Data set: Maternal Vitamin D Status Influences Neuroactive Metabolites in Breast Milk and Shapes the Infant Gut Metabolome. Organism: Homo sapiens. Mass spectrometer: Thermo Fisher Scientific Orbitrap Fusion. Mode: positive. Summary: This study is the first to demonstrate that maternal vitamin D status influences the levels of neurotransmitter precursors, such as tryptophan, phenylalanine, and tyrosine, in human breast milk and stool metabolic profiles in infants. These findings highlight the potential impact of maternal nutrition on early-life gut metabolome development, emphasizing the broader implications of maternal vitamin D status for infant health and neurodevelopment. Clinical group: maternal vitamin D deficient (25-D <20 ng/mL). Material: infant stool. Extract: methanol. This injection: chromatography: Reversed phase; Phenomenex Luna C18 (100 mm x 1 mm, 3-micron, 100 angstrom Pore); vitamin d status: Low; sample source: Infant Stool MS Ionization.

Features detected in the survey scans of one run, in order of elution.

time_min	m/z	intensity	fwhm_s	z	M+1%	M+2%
1.83	283.5875	2.8e4	8	-	-	-
1.83	328.1059	2.8e4	5	-	-	-
1.84	440.1063	1.6e5	10	1	13	-
1.84	198.0873	1.4e5	9	-	-	-
1.84	306.0851	1.1e5	10	-	-	-
1.84	314.1080	1.0e5	10	-	-	-
1.84	244.0927	9.8e4	9	-	-	-
1.84	381.1501	8.1e4	13	-	-	-
1.84	149.0267	6.1e4	13	-	-	-
1.84	360.1498	5.8e4	20	-	-	-
1.84	360.5691	4.0e4	8	-	-	-
1.84	356.1927	4.0e4	11	-	-	-
1.84	231.1702	3.7e4	10	-	-	-
1.84	284.0797	3.3e4	11	-	-	-
1.84	164.0917	3.0e4	20	-	-	-
1.85	288.0746	1.6e5	13	-	-	-
1.85	198.0972	1.1e5	18	-	-	-
1.85	415.0529	8.9e4	14	-	-	-
1.85	270.1005	8.6e4	14	-	-	-
1.85	388.0934	6.6e4	9	-	-	-
1.85	252.1077	6.2e4	16	-	-	-
1.85	223.0924	5.8e4	9	-	-	-
1.85	270.5375	4.8e4	9	-	-	-
1.85	191.0389	3.9e4	12	-	-	-
1.85	435.1271	3.4e4	10	-	-	-
1.86	298.0619	1.7e5	10	1	25	-
1.86	191.0662	9.9e4	17	-	-	-
1.86	411.1606	5.3e4	9	-	-	-
1.86	178.0710	4.0e4	21	-	-	-
1.87	214.0921	6.6e4	13	-	-	-
1.87	270.0641	6.0e4	14	-	-	-
1.87	183.0863	5.8e4	16	-	-	-
1.87	531.2024	5.3e4	11	-	-	-
1.87	462.1811	5.1e4	9	-	-	-
1.87	223.0812	3.8e4	16	-	-	-
1.87	381.0791	3.2e4	20	-	-	-
1.87	168.1131	2.8e4	5	-	-	-
1.88	432.1706	7.0e4	14	-	-	-
1.88	381.1323	6.9e4	13	-	-	-
1.88	267.0817	6.3e4	9	-	-	-
1.88	392.6318	3.1e4	8	-	-	-
1.89	262.1032	7.5e4	16	-	-	-
1.89	275.0704	4.9e4	10	-	-	-
1.89	400.6202	4.5e4	6	-	-	-
1.89	296.1338	3.2e4	17	-	-	-
1.90	190.1186	6.7e4	12	-	-	-
1.90	422.1054	4.9e4	14	-	-	-
1.90	318.5751	4.4e4	8	-	-	-
1.90	177.0501	4.1e4	10	-	-	-
1.90	448.1655	3.7e4	12	-	-	-
1.91	310.5889	1.6e5	8	2	25	-
1.91	435.2080	4.8e4	9	-	-	-
1.91	146.1305	4.1e4	11	-	-	-
1.91	382.1816	3.7e4	11	-	-	-
1.91	494.1641	2.8e4	7	-	-	-
1.92	383.6264	3.7e4	10	-	-	-
1.92	456.0790	3.4e4	7	-	-	-
1.92	420.1972	3.2e4	12	-	-	-
1.92	436.1588	2.9e4	8	-	-	-
1.93	487.3815	7.6e4	11	-	-	-
1.93	401.1762	4.7e4	10	-	-	-
1.93	196.0816	3.3e4	12	-	-	-
1.93	199.1693	2.7e4	7	-	-	-
1.94	331.1021	7.5e4	7	2	23	-
1.94	325.1603	4.0e4	14	-	-	-
1.94	499.2126	3.6e4	7	-	-	-
1.94	160.0604	2.9e4	7	-	-	-
1.94	404.1396	2.7e4	8	-	-	-
1.95	341.1552	1.7e5	9	1	16	-
1.95	323.1133	1.3e5	7	2	38	-
1.95	212.5686	1.3e5	9	2	17	-
1.95	385.1531	1.2e5	18	1	16	-
1.95	260.1603	7.2e4	11	-	-	-
1.95	116.0745	6.7e4	7	-	-	-
1.95	327.1395	5.2e4	9	-	-	-
1.95	268.0847	4.0e4	13	-	-	-
1.96	210.0794	1.5e5	9	-	-	-
1.96	343.6266	1.3e5	6	-	-	-
1.96	311.1446	1.1e5	8	-	-	-
1.96	276.1189	8.3e4	20	-	-	-
1.96	116.0793	5.1e4	7	-	-	-
1.96	217.1285	4.8e4	13	-	-	-
1.96	481.1326	4.7e4	9	-	-	-
1.96	246.1335	4.4e4	23	-	-	-
1.96	455.0714	4.2e4	7	-	-	-
1.96	233.0818	3.8e4	8	-	-	-
1.96	228.5435	3.3e4	6	-	-	-
1.96	185.0389	3.2e4	9	-	-	-
1.96	568.2008	3.0e4	5	-	-	-
1.96	330.1768	2.9e4	10	-	-	-
1.97	127.0390	1.6e5	40	-	-	-
1.97	116.0735	1.3e5	4	-	-	-
1.97	220.5574	7.6e4	9	-	-	-
1.97	355.1345	7.4e4	8	-	-	-
1.97	394.1816	6.8e4	7	-	-	-
1.97	220.0815	5.8e4	22	-	-	-
1.97	280.1025	5.0e4	18	-	-	-
1.97	291.0722	4.1e4	4	-	-	-
1.97	139.1117	3.6e4	26	-	-	-
1.97	114.0550	3.6e4	38	-	-	-
1.97	145.0689	3.4e4	8	-	-	-
1.97	297.1290	3.3e4	6	-	-	-
1.97	141.0910	3.1e4	13	-	-	-
1.97	481.1424	2.9e4	5	-	-	-
1.97	424.1418	2.9e4	6	-	-	-
1.97	623.2503	2.9e4	5	-	-	-
1.97	287.5949	2.8e4	5	-	-	-
1.98	351.6154	5.1e4	6	-	-	-
1.98	267.1549	4.1e4	12	-	-	-
1.98	359.6016	3.4e4	5	-	-	-
1.99	230.1134	1.3e5	11	1	15	-
1.99	295.6106	8.7e4	6	2	41	-
1.99	303.5991	8.6e4	7	-	-	-
1.99	217.1295	5.7e4	2	-	-	-
1.99	271.1399	5.1e4	15	-	-	-
1.99	150.0549	4.2e4	6	-	-	-
1.99	350.1555	3.3e4	5	-	-	-
1.99	174.0954	3.3e4	9	-	-	-
1.99	401.0736	2.9e4	4	-	-	-
1.99	240.1077	2.8e4	9	-	-	-
1.99	424.1921	2.8e4	8	-	-	-
2.00	316.1237	1.5e5	5	2	31	-
2.00	226.0821	1.4e5	7	-	-	-
2.00	443.1865	1.2e5	7	1	17	-
2.00	185.0657	9.3e4	6	-	-	-
2.00	324.1125	9.2e4	6	2	23	-
2.00	193.0544	8.2e4	5	-	-	-
2.00	546.2021	7.4e4	15	-	-	-
2.00	275.0973	7.2e4	5	-	-	-
2.00	366.1392	6.4e4	18	-	-	-
2.00	314.1583	5.9e4	10	-	-	-
2.00	201.0407	3.1e4	4	-	-	-
2.01	578.2279	1.5e5	10	1	26	-
2.01	205.5789	1.0e5	7	-	-	-
2.01	636.2328	9.8e4	11	-	-	-
2.01	564.2125	9.3e4	12	-	-	-
2.01	608.2385	9.2e4	10	1	34	-
2.01	367.1710	5.6e4	12	-	-	-
2.01	594.2229	5.5e4	12	-	-	-
2.01	402.1603	5.3e4	13	-	-	-
2.01	213.5677	5.0e4	6	-	-	-
2.01	387.0944	4.6e4	14	-	-	-
2.01	477.1681	4.5e4	6	-	-	-
2.01	268.1077	3.8e4	17	-	-	-
2.01	332.0987	3.3e4	3	-	-	-
2.01	233.1131	3.1e4	21	-	-	-
2.01	412.1380	2.8e4	7	-	-	-
2.02	296.6096	8.5e4	5	-	-	-
2.02	416.1759	7.2e4	11	-	-	-
2.02	276.0963	5.6e4	5	-	-	-
2.02	355.1446	3.4e4	4	-	-	-
2.02	249.1443	3.2e4	8	-	-	-
2.02	222.0905	2.7e4	6	-	-	-
2.02	288.6209	8.8e4	17	-	-	-
2.02	194.0507	5.5e4	3	-	-	-
2.03	269.1068	8.2e4	14	-	-	-
2.03	212.1029	7.4e4	15	-	-	-
2.03	207.6209	6.0e4	11	-	-	-
2.03	474.1810	5.4e4	10	-	-	-
2.03	256.1389	5.3e4	7	-	-	-
2.03	522.2021	5.1e4	13	-	-	-
2.03	261.1181	4.2e4	14	-	-	-
2.03	267.0160	4.0e4	30	-	-	-
2.03	457.6542	3.9e4	4	-	-	-
2.03	460.1655	3.0e4	9	-	-	-
2.03	347.1550	2.7e4	8	-	-	-
2.04	604.2435	7.7e4	10	-	-	-
2.04	371.3005	5.5e4	7	-	-	-
2.04	450.2552	5.0e4	13	-	-	-
2.04	268.1036	5.0e4	7	-	-	-
2.04	355.0958	4.7e4	13	-	-	-
2.04	225.6314	4.6e4	11	-	-	-
2.04	216.0978	4.5e4	9	-	-	-
2.04	204.0807	3.9e4	4	-	-	-
2.04	356.6841	3.6e4	10	-	-	-
2.04	368.6393	3.0e4	4	-	-	-
2.06	425.1760	9.1e4	12	-	-	-
2.06	273.1192	7.7e4	12	-	-	-
2.06	367.1345	6.3e4	20	-	-	-
2.06	422.1626	5.1e4	11	-	-	-
2.06	258.1090	5.0e4	12	-	-	-
2.06	329.1439	4.7e4	10	-	-	-
2.06	487.1649	4.4e4	10	-	-	-
2.06	446.1862	4.4e4	11	-	-	-
2.06	234.0971	3.9e4	27	-	-	-
2.06	373.1715	3.4e4	9	-	-	-
2.06	277.0921	3.2e4	17	-	-	-
2.07	129.0547	1.4e5	512	-	-	-
2.07	273.0967	1.2e5	9	-	-	-
2.07	344.1550	9.2e4	16	-	-	-
2.07	317.2180	6.2e4	10	-	-	-
2.07	160.0968	5.7e4	16	-	-	-
2.07	614.1945	4.2e4	9	-	-	-
2.07	287.1236	4.1e4	7	-	-	-
2.07	370.1707	4.1e4	11	-	-	-
2.07	460.2019	3.7e4	8	-	-	-
2.07	622.7408	3.6e4	12	-	-	-
2.07	129.1023	3.2e4	12	-	-	-
2.07	296.0989	2.7e4	6	-	-	-
2.08	206.1022	1.8e5	13	-	-	-
2.08	148.0968	1.7e5	8	-	-	-
2.08	303.1297	1.5e5	8	-	-	-
2.08	534.2384	8.5e4	8	-	-	-
2.08	282.1551	7.6e4	9	-	-	-
2.08	274.0920	6.7e4	6	-	-	-
2.08	372.1863	6.0e4	7	-	-	-
2.08	406.1816	5.9e4	9	-	-	-
2.08	192.0866	5.6e4	23	-	-	-
2.08	312.1653	4.7e4	4	-	-	-
2.08	303.1661	4.6e4	9	-	-	-
2.08	455.1753	4.6e4	9	-	-	-
2.08	242.6147	4.5e4	10	-	-	-
2.08	217.0706	4.3e4	8	-	-	-
2.08	259.0811	3.7e4	16	-	-	-
2.08	254.1610	3.5e4	5	-	-	-
2.08	271.0811	3.4e4	5	-	-	-
2.08	190.1074	3.2e4	6	-	-	-
2.08	154.0862	3.2e4	13	-	-	-
2.08	251.1314	3.0e4	6	-	-	-
2.08	320.1449	2.8e4	4	-	-	-
2.09	293.1229	1.9e5	6	-	-	-
2.09	488.3939	1.8e5	8	1	33	-
2.09	262.1284	1.7e5	7	-	-	-
2.09	284.1702	1.4e5	7	-	-	-
2.09	290.1232	1.3e5	12	-	-	-
2.09	147.0652	1.3e5	474	-	-	-
2.09	298.1494	1.2e5	8	-	-	-
2.09	327.1283	1.2e5	10	-	-	-
2.09	350.1443	1.1e5	10	-	-	-
2.09	361.1715	1.0e5	8	-	-	-
2.09	261.1444	9.9e4	9	-	-	-
2.09	244.1291	9.4e4	12	-	-	-
2.09	334.1606	9.2e4	16	-	-	-
2.09	287.1348	8.9e4	8	-	-	-
2.09	333.1654	8.4e4	9	-	-	-
2.09	442.1913	7.6e4	8	-	-	-
2.09	235.1188	7.6e4	7	-	-	-
2.09	292.1025	7.5e4	6	-	-	-
2.09	291.1073	7.2e4	8	-	-	-
2.09	622.2176	6.8e4	10	-	-	-
2.09	277.1393	6.3e4	10	-	-	-
2.09	255.0862	5.7e4	9	-	-	-
2.09	292.0848	5.6e4	17	-	-	-
2.09	241.0706	5.6e4	12	-	-	-
2.09	304.1752	4.9e4	7	-	-	-
2.09	304.1501	4.8e4	9	-	-	-
2.09	267.1444	4.8e4	11	-	-	-
2.09	202.1801	4.7e4	9	-	-	-
2.09	333.1760	4.7e4	8	-	-	-
2.09	289.0916	4.6e4	12	-	-	-
2.09	319.1497	4.1e4	13	-	-	-
2.09	549.7125	4.1e4	12	-	-	-
2.09	412.1811	4.0e4	5	-	-	-
2.09	263.1060	4.0e4	6	-	-	-
2.09	342.1393	3.7e4	18	-	-	-
2.09	291.1549	3.7e4	3	-	-	-
2.09	260.1240	3.4e4	8	-	-	-
2.09	221.0954	3.3e4	9	-	-	-
2.09	274.1396	3.2e4	4	-	-	-
2.09	433.2288	3.1e4	5	-	-	-
2.09	174.0873	2.9e4	7	-	-	-
2.09	446.2228	2.9e4	2	-	-	-
2.09	294.1005	2.8e4	15	-	-	-
2.09	389.2391	2.7e4	8	-	-	-
2.10	431.2130	1.3e5	9	1	20	-
2.10	103.0543	1.3e5	6	-	-	-
2.10	214.0822	1.2e5	8	-	-	-
2.10	379.1708	1.2e5	10	-	-	-
2.10	508.2128	1.2e5	8	-	-	-
2.10	227.1025	1.0e5	9	-	-	-
2.10	617.2273	9.1e4	8	-	-	-
2.10	282.1185	8.7e4	10	-	-	-
2.10	246.1447	8.1e4	9	-	-	-
2.10	375.2234	7.2e4	9	-	-	-
2.10	626.2642	6.5e4	7	-	-	-
2.10	485.2335	5.9e4	7	-	-	-
2.10	340.1288	5.5e4	8	-	-	-
2.10	290.1345	5.3e4	11	-	-	-
2.10	260.1366	4.7e4	9	-	-	-
2.10	307.1021	4.3e4	10	-	-	-
2.10	395.1657	3.8e4	9	-	-	-
2.10	275.1123	3.7e4	2	-	-	-
2.10	492.2292	3.6e4	6	-	-	-
2.10	186.1181	3.4e4	9	-	-	-
2.10	328.1732	3.3e4	6	-	-	-
2.10	193.6179	3.3e4	7	-	-	-
2.10	340.1976	3.2e4	6	-	-	-
2.10	349.1249	3.0e4	6	-	-	-
2.10	318.1658	2.9e4	6	-	-	-
2.10	232.1291	2.9e4	4	-	-	-
2.10	315.1548	2.7e4	6	-	-	-
2.11	260.1968	1.8e5	8	-	-	-
2.11	241.1546	1.4e5	9	-	-	-
2.11	269.1607	1.4e5	8	-	-	-
2.11	213.1233	1.2e5	9	-	-	-
2.11	365.1916	1.1e5	8	-	-	-
2.11	434.1883	9.4e4	9	-	-	-
2.11	188.1155	9.2e4	10	-	-	-
2.11	508.3990	7.8e4	6	-	-	-
2.11	245.1131	6.7e4	10	-	-	-
2.11	288.2029	6.5e4	9	-	-	-
2.11	248.1491	6.2e4	6	-	-	-
2.11	111.0441	6.2e4	32	-	-	-
2.11	142.1226	6.1e4	7	-	-	-
2.11	231.1338	6.0e4	17	-	-	-
2.11	349.1603	5.1e4	9	-	-	-
2.11	169.6073	5.0e4	9	-	-	-
2.11	219.1339	4.6e4	20	-	-	-
2.11	326.1820	4.6e4	8	-	-	-
2.11	449.2236	4.4e4	9	-	-	-
2.11	259.1287	4.1e4	13	-	-	-
2.11	238.1473	3.7e4	7	-	-	-
2.11	199.1077	3.5e4	7	-	-	-
2.11	102.0914	3.3e4	56	-	-	-
2.11	354.0879	3.1e4	12	-	-	-
2.11	270.1560	3.1e4	5	-	-	-
2.11	347.1097	9.5e4	13	-	-	-
2.11	422.2492	8.9e4	9	-	-	-
2.11	258.0946	8.8e4	21	-	-	-
2.11	259.1025	8.5e4	19	-	-	-
2.11	270.1446	7.9e4	8	-	-	-
2.11	218.1386	7.6e4	7	-	-	-
2.11	187.0578	5.4e4	33	-	-	-
2.11	368.6396	3.9e4	8	-	-	-
2.11	140.0818	3.6e4	19	-	-	-
2.11	120.1019	3.5e4	31	-	-	-
2.11	316.6299	3.1e4	4	-	-	-
2.11	275.0773	3.0e4	18	-	-	-
2.11	338.6144	3.0e4	11	-	-	-
2.11	300.1437	2.8e4	6	-	-	-
2.12	267.0911	1.1e5	18	2	27	-
2.12	381.1865	1.0e5	11	-	-	-
2.12	365.0843	1.0e5	16	-	-	-
2.12	266.0833	8.2e4	20	-	-	-
2.12	267.0998	7.5e4	16	-	-	-
2.12	256.0790	6.5e4	14	-	-	-
2.12	511.1627	5.8e4	13	-	-	-
2.12	348.1262	5.3e4	12	-	-	-
2.12	202.6232	5.1e4	10	-	-	-
2.12	200.0917	4.2e4	23	-	-	-
2.12	360.1874	3.9e4	7	-	-	-
2.12	179.0748	3.9e4	15	-	-	-
2.12	341.1366	3.6e4	16	-	-	-
2.12	195.0512	3.1e4	17	-	-	-
2.12	258.1392	2.9e4	6	-	-	-
2.13	339.1209	1.4e5	12	2	38	-
2.13	186.0648	1.1e5	19	-	-	-
2.13	266.0920	1.0e5	13	-	-	-
2.13	176.0604	7.4e4	17	-	-	-
2.13	382.0554	5.6e4	21	-	-	-
2.13	346.1106	4.7e4	10	-	-	-
2.13	257.0868	3.5e4	16	-	-	-
2.13	406.1106	3.3e4	9	-	-	-
2.13	133.0972	3.0e4	18	-	-	-
2.13	354.0993	2.8e4	7	-	-	-
2.14	386.0866	1.0e5	21	-	-	-
2.14	203.0316	9.3e4	22	-	-	-
2.14	307.1498	9.2e4	18	-	-	-
2.14	338.1131	9.2e4	7	-	-	-
2.14	449.6654	8.0e4	12	2	40	-
2.14	274.0808	7.9e4	12	-	-	-
2.14	366.6238	7.6e4	14	-	-	-
2.14	184.0492	6.7e4	21	-	-	-
2.14	384.0710	5.9e4	21	-	-	-
2.14	268.0989	5.4e4	14	-	-	-
2.14	280.0239	4.9e4	20	-	-	-
2.14	294.5941	4.7e4	17	-	-	-
2.14	374.6124	4.3e4	12	-	-	-
2.14	275.0973	4.1e4	8	-	-	-
2.14	302.5915	4.0e4	8	-	-	-
2.14	457.6542	3.2e4	8	-	-	-
2.14	280.9953	3.2e4	10	-	-	-
2.14	355.1446	2.9e4	10	-	-	-
2.15	275.0886	7.9e4	11	-	-	-
2.15	184.0579	5.7e4	10	-	-	-
2.15	346.1019	4.9e4	9	-	-	-
2.15	398.0502	3.5e4	14	-	-	-
2.15	264.0676	2.9e4	15	-	-	-
2.15	283.0749	2.9e4	14	-	-	-
2.15	638.2312	2.8e4	9	-	-	-
2.15	348.1175	2.8e4	11	-	-	-
2.16	177.0683	8.6e4	19	-	-	-
2.16	185.0570	8.2e4	19	-	-	-
2.16	286.6053	6.2e4	17	2	39	-
2.16	287.6131	4.9e4	16	-	-	-
2.16	204.5711	4.6e4	13	-	-	-
2.16	400.0658	4.4e4	19	-	-	-
2.16	169.0346	3.2e4	23	-	-	-
2.16	363.0686	2.9e4	8	-	-	-
2.17	233.0505	9.5e4	25	-	-	-
2.17	244.0790	8.7e4	27	-	-	-
2.17	117.1023	6.5e4	21	-	-	-
2.17	294.6028	5.5e4	10	-	-	-
2.17	192.0467	5.2e4	11	-	-	-
2.17	194.0509	5.0e4	7	-	-	-
2.17	303.5993	4.5e4	10	-	-	-
2.17	477.1683	4.3e4	9	-	-	-
2.17	262.0511	4.1e4	12	-	-	-
2.17	343.6267	3.1e4	5	-	-	-
2.17	283.0861	2.9e4	8	-	-	-
